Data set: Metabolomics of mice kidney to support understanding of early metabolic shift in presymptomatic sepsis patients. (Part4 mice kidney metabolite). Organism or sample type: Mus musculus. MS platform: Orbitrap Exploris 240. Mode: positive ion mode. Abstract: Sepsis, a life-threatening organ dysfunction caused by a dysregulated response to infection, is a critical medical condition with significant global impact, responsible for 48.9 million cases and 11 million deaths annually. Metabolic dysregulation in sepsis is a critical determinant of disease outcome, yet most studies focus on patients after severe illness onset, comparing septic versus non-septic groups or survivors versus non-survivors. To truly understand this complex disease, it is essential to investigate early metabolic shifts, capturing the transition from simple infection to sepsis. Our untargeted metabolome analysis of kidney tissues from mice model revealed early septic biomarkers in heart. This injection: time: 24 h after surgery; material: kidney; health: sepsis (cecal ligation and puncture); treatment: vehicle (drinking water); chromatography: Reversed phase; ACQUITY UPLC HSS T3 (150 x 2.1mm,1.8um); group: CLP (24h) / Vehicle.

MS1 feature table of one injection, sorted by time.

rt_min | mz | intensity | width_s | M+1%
5.11 | 488.236 | 2.7e5 | 3 | -
5.12 | 331.198 | 9.6e5 | 3 | -
5.12 | 331.234 | 9.4e5 | 3 | 15
5.12 | 332.182 | 5.5e5 | 3 | -
5.12 | 284.124 | 5.4e5 | 3 | -
5.12 | 326.182 | 4.8e5 | 3 | -
5.12 | 351.717 | 4.3e5 | 3 | -
5.12 | 302.135 | 4.2e5 | 3 | -
5.12 | 342.127 | 3.9e5 | 3 | -
5.12 | 490.600 | 3.5e5 | 3 | 67
5.12 | 320.145 | 2.5e5 | 3 | -
5.14 | 225.121 | 1.4e6 | 3 | 9
5.14 | 405.271 | 9.1e5 | 3 | -
5.14 | 290.171 | 6.2e5 | 3 | 20
5.14 | 442.278 | 5.0e5 | 5 | 21
5.14 | 522.277 | 4.0e5 | 3 | -
5.14 | 508.288 | 3.4e5 | 3 | -
5.14 | 360.706 | 3.3e5 | 3 | -
5.14 | 303.064 | 2.8e5 | 3 | -
5.14 | 484.954 | 2.6e5 | 2 | 77
5.14 | 427.773 | 2.5e5 | 3 | -
5.15 | 89.060 | 1.2e6 | 3 | -
5.15 | 387.272 | 8.8e5 | 3 | -
5.15 | 551.312 | 6.4e5 | 3 | 57
5.15 | 529.309 | 4.3e5 | 3 | -
5.15 | 268.127 | 3.8e5 | 3 | -
5.15 | 344.674 | 3.4e5 | 3 | -
5.15 | 285.184 | 3.1e5 | 4 | 51
5.15 | 478.245 | 3.1e5 | 3 | -
5.15 | 239.103 | 2.9e5 | 5 | -
5.15 | 147.076 | 2.8e5 | 4 | -
5.15 | 308.674 | 2.7e5 | 3 | 23
5.15 | 332.170 | 2.5e5 | 3 | 24
5.15 | 616.342 | 2.4e5 | 3 | -
5.16 | 280.129 | 1.8e6 | 3 | 15
5.16 | 241.118 | 1.3e6 | 3 | -
5.16 | 404.952 | 1.1e6 | 3 | 71
5.16 | 240.134 | 1.0e6 | 3 | -
5.16 | 258.145 | 1.0e6 | 3 | -
5.16 | 317.218 | 6.5e5 | 3 | -
